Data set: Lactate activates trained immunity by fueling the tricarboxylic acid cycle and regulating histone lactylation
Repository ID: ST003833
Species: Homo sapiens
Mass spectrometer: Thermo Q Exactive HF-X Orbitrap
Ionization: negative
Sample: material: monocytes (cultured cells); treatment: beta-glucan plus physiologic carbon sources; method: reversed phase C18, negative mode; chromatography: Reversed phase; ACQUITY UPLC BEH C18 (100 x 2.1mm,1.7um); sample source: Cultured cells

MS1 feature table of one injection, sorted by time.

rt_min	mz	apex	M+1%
4.95	105.019	1.4e4	-
4.98	227.129	1.3e4	-
5.00	112.052	2.1e5	-
5.00	124.007	1.7e5	-
5.00	130.087	7.4e4	-
5.00	183.103	1.3e4	-
5.02	284.079	1.7e4	-
5.02	229.050	1.6e4	-
5.02	215.129	6.9e4	10
5.05	124.007	1.5e5	-
5.05	128.878	1.0e4	-
5.06	146.966	6.9e4	-
5.07	122.025	7.6e4	-
5.08	105.019	1.6e4	-
5.08	135.031	1.2e4	-
5.08	126.031	4.1e4	-
5.08	191.995	2.5e4	-
5.10	126.881	1.6e4	-
5.10	140.986	1.3e4	-
5.11	146.966	7.9e4	-
5.14	174.956	2.6e5	-
5.14	159.103	1.8e5	7
5.14	144.046	1.4e5	9
5.14	181.966	9.6e3	-
5.15	124.007	1.6e5	-
5.15	122.025	7.9e4	-
5.15	225.113	1.8e4	-
5.15	208.985	1.8e4	-
5.15	102.957	9.0e4	-
5.15	284.079	2.7e4	17
5.15	135.031	1.1e4	-
5.18	214.145	1.1e4	-
5.19	356.219	7.1e4	19
5.20	112.052	2.1e5	-
5.20	419.215	1.4e4	22
5.21	171.103	3.0e4	11
5.21	102.949	2.0e4	-
5.21	157.087	1.4e4	-
5.22	105.019	1.4e4	-
5.22	140.986	1.3e4	-
5.23	246.080	2.1e4	-
5.23	227.129	1.9e4	-
5.24	352.097	1.9e4	-
5.25	102.957	7.8e4	-
5.25	111.020	5.1e4	-
5.25	135.031	1.1e4	-
5.27	140.986	1.2e4	-
5.28	138.988	3.3e4	-
5.29	124.007	1.3e5	-
5.29	102.957	8.3e4	-
5.29	88.040	5.7e4	-
5.29	111.020	5.7e4	-
5.29	161.046	4.1e4	-
5.29	349.002	1.0e4	-
5.29	135.031	1.0e4	-
5.32	321.044	5.6e4	20
5.32	104.954	3.1e4	-
5.33	124.007	1.1e5	-
5.34	276.091	2.4e4	-
5.35	270.900	1.6e4	-
5.36	122.025	7.5e4	-
5.36	272.897	1.7e4	-
5.39	169.087	1.3e5	12
5.39	245.139	2.7e4	17
5.39	102.957	9.1e4	-
5.40	460.176	1.2e4	-
5.41	125.097	3.2e4	-
5.42	167.056	1.6e4	-
5.43	171.103	5.7e4	11
5.44	129.976	8.1e4	-
5.44	180.900	2.3e4	-
5.44	140.986	1.2e4	-
5.44	458.233	9.6e3	-
5.45	119.947	4.3e4	-
5.45	132.982	1.5e4	-
5.46	122.025	7.6e4	-
5.48	102.957	9.8e4	-
5.48	140.986	1.0e4	-
5.48	151.040	4.6e4	8
5.49	159.103	4.3e4	10
5.50	96.970	2.9e4	-
5.50	216.070	1.1e4	-
5.53	130.087	7.1e4	-
5.55	151.061	1.0e4	-
5.55	140.986	1.0e4	-
5.56	102.957	1.0e5	-
5.56	110.976	5.7e4	-
5.56	136.910	1.1e4	-
5.57	213.056	2.7e4	14
5.57	145.051	2.5e4	-
5.57	119.947	4.6e4	-
5.57	141.092	2.2e4	-
5.57	135.031	1.2e4	-
5.58	213.077	1.3e4	-
5.59	102.957	9.9e4	-
5.60	224.062	1.2e4	-
5.61	171.103	3.4e4	10
5.61	248.096	1.1e4	-
5.62	149.061	1.1e4	-
5.62	135.031	9.7e3	-
5.64	164.957	1.3e4	-
5.65	164.927	1.8e4	-
5.66	102.957	1.0e5	-
5.67	145.051	2.3e4	-
5.68	258.080	1.3e4	-
5.68	142.051	3.3e4	-
5.70	146.961	4.6e4	-
5.71	221.082	2.5e4	15
5.72	102.957	1.0e5	-
5.72	149.036	2.8e4	-
5.72	145.051	2.3e4	-
5.72	135.031	1.1e4	-
5.75	104.954	3.7e4	-
5.75	145.051	2.4e4	-
5.76	158.979	4.4e4	-
5.76	135.031	9.9e3	-
5.77	119.947	5.1e4	-
5.77	142.051	3.2e4	-
5.78	140.986	1.0e4	-
5.79	150.002	1.9e4	-
5.80	218.122	1.2e4	-
5.83	209.118	1.3e4	-
5.84	165.041	2.6e4	-
5.84	280.920	1.2e4	-
5.85	211.046	1.8e4	-
5.85	140.035	1.4e4	-
5.85	102.957	1.1e5	-
5.86	145.051	2.6e4	-
5.86	239.129	1.9e4	17
5.87	140.986	9.7e3	-
5.89	102.957	1.1e5	-
5.89	121.030	6.6e4	-
5.90	119.947	5.6e4	-
5.90	145.051	2.6e4	-
5.91	152.035	1.3e4	-
5.93	241.073	7.3e4	15
5.93	199.134	1.4e4	-
5.94	183.103	1.7e4	-
5.95	229.144	4.3e4	13
5.96	142.051	3.3e4	-
5.96	145.051	2.3e4	-
5.97	228.160	3.1e4	-
5.98	122.025	7.7e4	-
5.98	135.031	1.3e4	-
6.01	158.979	4.4e4	-
6.02	258.916	1.3e4	-
6.03	226.145	9.5e3	-
6.03	167.071	4.0e4	11
6.04	145.051	2.5e4	-
6.05	140.986	9.6e3	-
6.06	146.961	4.4e4	-
6.07	160.977	2.6e4	-
6.08	102.957	1.2e5	-
6.09	134.047	4.6e4	-
6.09	387.239	1.7e4	18
6.10	112.052	2.5e5	-
6.10	253.050	9.0e4	13
6.10	135.031	1.1e4	-
6.10	260.096	1.3e4	-
6.10	307.141	1.0e4	-
6.14	122.025	8.2e4	-
6.14	102.957	1.2e5	-
6.14	161.046	4.8e4	-
6.14	189.858	2.2e4	-
6.15	119.947	5.6e4	-
6.16	242.943	4.0e4	-
6.16	145.051	2.3e4	-
6.17	139.113	1.9e4	-
6.18	183.103	5.3e4	12
6.18	241.039	3.1e4	-
6.18	277.015	1.0e4	-
6.19	223.028	9.3e4	7
6.19	224.028	1.5e4	-
6.19	378.918	1.0e4	-
6.20	84.991	2.9e4	-
6.20	145.051	2.1e4	-
6.21	129.976	1.1e5	-
6.21	122.025	8.2e4	8
6.22	152.035	4.7e4	-
6.22	187.134	2.6e4	14
6.24	173.118	2.2e4	-
6.26	350.923	1.5e4	-
6.26	122.025	7.7e4	-
6.26	119.947	6.3e4	-
6.26	161.046	4.2e4	8
6.26	119.035	3.4e4	-
6.27	102.957	1.1e5	-
6.27	283.155	2.3e4	20
6.28	380.157	2.0e4	20
6.29	348.908	1.4e4	-
6.30	102.957	1.3e5	-
6.32	183.103	1.9e4	-
6.32	369.228	1.9e4	-
6.32	326.903	1.4e4	-
6.33	174.956	2.1e5	-
6.33	110.976	6.8e4	-
6.33	165.056	2.1e4	-
6.36	102.957	1.3e5	-
6.36	230.085	9.6e3	-
6.39	174.956	2.0e5	-
6.39	102.957	1.3e5	-
6.40	122.025	7.9e4	-
6.40	99.009	1.2e4	-
6.40	199.134	1.6e4	-
6.41	145.051	2.5e4	-
6.41	394.891	1.3e4	-
6.44	122.025	7.3e4	-
6.44	229.054	2.8e4	14
6.44	135.031	1.1e4	-
6.45	88.040	5.2e4	-
6.45	134.047	4.6e4	-
6.45	145.051	2.4e4	-
6.45	174.956	1.9e5	-
6.45	158.979	4.4e4	-
6.48	181.087	1.3e4	-
6.49	174.956	1.9e5	-
6.49	241.039	7.9e4	8
6.49	173.118	5.3e4	11
6.49	224.028	4.0e4	-
6.49	287.044	1.1e4	-
6.49	242.038	1.0e4	-
6.49	236.096	1.0e4	-
6.52	269.045	5.7e4	14
6.53	174.956	2.0e5	-
6.53	129.976	1.2e5	-
6.53	110.976	6.3e4	-
6.53	104.954	4.6e4	-
6.53	145.051	2.6e4	-
6.53	416.895	1.5e4	-
6.53	264.127	1.1e4	-
6.54	122.025	7.7e4	-
6.56	145.051	2.4e4	9
6.57	161.046	4.4e4	-
6.57	122.025	7.4e4	-
6.58	282.936	2.3e4	-
6.58	273.170	2.2e4	19
6.60	96.960	3.7e4	-
6.61	102.957	1.3e5	-
6.62	145.051	2.4e4	-
6.64	310.163	1.7e4	-
6.66	121.030	3.7e4	-
6.66	145.051	2.1e4	-
6.67	146.939	4.8e4	-
6.69	232.044	2.1e5	14
6.69	122.025	7.7e4	-
6.69	145.051	2.7e4	-
6.69	130.984	1.2e4	-
6.70	218.059	1.4e4	-
6.71	185.118	1.3e5	9
6.71	243.160	5.4e4	12
6.71	227.129	8.2e4	16
6.71	140.986	1.0e4	-
6.73	135.031	1.5e4	-
6.73	102.957	1.4e5	-
6.75	253.144	1.1e4	-
6.75	151.061	9.8e3	-
6.77	174.956	1.8e5	-
6.77	151.026	3.0e4	-
6.77	392.901	9.9e3	-
6.78	104.954	4.5e4	-
6.80	145.051	2.7e4	-
6.80	110.976	6.7e4	-
6.80	119.947	6.3e4	-
6.80	310.931	2.0e4	-
6.80	327.217	1.2e4	-
6.81	174.956	1.8e5	-
6.83	102.957	1.4e5	-
6.83	324.914	1.4e4	-
6.83	256.927	9.6e3	-
6.84	181.087	1.3e4	-
6.84	277.144	1.1e4	-
6.85	209.118	1.4e4	-
6.86	211.088	2.0e4	-
6.87	84.991	3.3e4	-
6.87	371.244	1.6e4	-
6.87	92.051	1.3e4	-
6.87	303.145	2.7e4	-
6.87	229.144	1.4e4	-
6.87	284.186	1.1e4	-
6.89	145.051	2.5e4	-
6.89	174.956	2.0e5	-
6.89	102.957	1.6e5	-
6.90	146.966	1.8e5	-
6.90	218.950	8.8e4	-
6.90	122.025	8.6e4	-
6.90	119.947	7.1e4	-
6.90	130.087	7.0e4	-
6.90	190.955	5.0e4	-
6.90	286.937	4.3e4	-
6.90	258.942	3.9e4	-
6.90	92.928	3.4e4	-
6.90	121.944	2.6e4	-
6.90	208.921	2.0e4	-
6.90	214.949	1.7e4	-
6.90	135.031	1.3e4	-
6.90	140.986	9.9e3	-
6.90	167.035	9.6e3	-
6.91	226.966	1.7e4	-
6.91	151.061	1.0e4	-
6.91	145.051	2.6e4	-
6.93	94.925	2.2e4	-
6.95	102.957	1.4e5	-
6.95	354.925	2.4e4	-
6.95	279.160	1.1e4	-
6.96	321.077	1.6e4	-
6.96	173.018	9.7e3	-
6.97	174.956	1.7e5	-
6.98	145.051	2.6e4	-
6.98	102.957	1.4e5	-
6.99	158.979	4.7e4	-
6.99	325.202	1.7e4	-
7.00	143.108	9.6e3	-
7.01	369.228	2.2e4	-
7.01	276.908	1.4e4	-
7.02	223.028	2.7e4	-
7.03	174.956	1.6e5	-
7.03	421.186	1.4e4	22
7.03	187.134	2.1e5	-
7.03	165.092	1.2e4	-
7.04	239.067	3.8e4	13
7.05	102.957	1.2e5	-
7.05	197.118	1.5e4	-
7.06	244.101	2.1e5	12
7.06	255.121	2.4e4	-
7.06	312.089	1.4e4	-
7.07	383.244	1.7e4	-
7.07	166.051	1.3e4	-
7.08	514.284	2.9e4	36
7.08	465.208	1.3e4	24
7.08	140.986	1.1e4	-
7.08	102.957	1.3e5	-
7.08	164.836	3.6e4	-
7.08	397.221	3.3e4	17
7.08	333.022	3.1e4	12
7.08	167.056	1.6e4	-
7.09	393.228	3.8e4	30
7.09	84.991	3.4e4	-
7.09	231.160	1.5e4	-
7.09	179.071	1.5e4	-
7.09	365.210	1.2e4	-
7.11	215.165	1.1e4	-
7.11	333.207	9.9e3	-
7.12	102.957	1.4e5	-
7.13	327.218	1.7e4	-
7.14	162.839	1.1e5	-
7.14	211.134	3.7e4	14
7.14	84.991	3.3e4	-
7.16	336.206	2.0e4	-
7.16	346.235	1.5e4	17
7.16	363.225	1.2e4	-
7.16	119.947	5.9e4	-
7.17	122.025	7.7e4	-
7.17	225.150	1.1e4	-
7.19	145.051	2.5e4	-
7.19	365.210	1.1e4	-
7.19	223.028	3.2e4	-
7.19	76.970	1.3e4	-
7.20	110.976	7.9e4	-
7.20	123.012	1.7e4	-
7.20	465.208	1.4e4	-
7.21	397.221	3.0e4	-
7.21	120.977	9.5e3	-
7.22	174.956	1.6e5	-
7.22	392.229	1.2e4	-
7.22	101.981	1.2e4	-
7.22	283.191	9.9e3	-
7.23	102.957	1.3e5	-
7.24	187.134	1.4e5	11
7.24	255.121	9.7e3	-
7.25	122.025	7.1e4	-
7.25	206.155	1.0e4	-
7.26	102.957	1.4e5	-
7.26	145.051	2.6e4	-
7.26	278.143	1.2e4	-
7.27	134.047	5.2e4	8
7.27	422.912	1.0e4	-
7.27	381.184	1.9e4	33
7.28	391.212	1.1e5	27
7.28	119.947	6.4e4	-
7.28	383.244	3.4e4	21
7.28	353.233	3.1e4	22
7.30	255.160	9.7e3	-
7.31	326.930	2.5e4	-
7.32	257.176	4.5e4	17
7.32	278.924	1.1e4	-
7.32	254.926	1.4e4	-
7.33	165.019	1.3e4	-
7.34	394.917	1.5e4	-
7.34	174.956	1.6e5	-
7.34	102.957	1.5e5	-
7.34	129.976	1.2e5	-
7.34	119.947	7.0e4	-
7.34	88.040	5.9e4	-
7.34	104.954	5.4e4	-
7.34	138.988	4.4e4	-
7.34	180.973	4.0e4	-
7.34	248.960	3.0e4	-
7.34	288.953	3.0e4	-
7.34	260.958	1.5e4	-
7.34	254.917	1.4e4	-
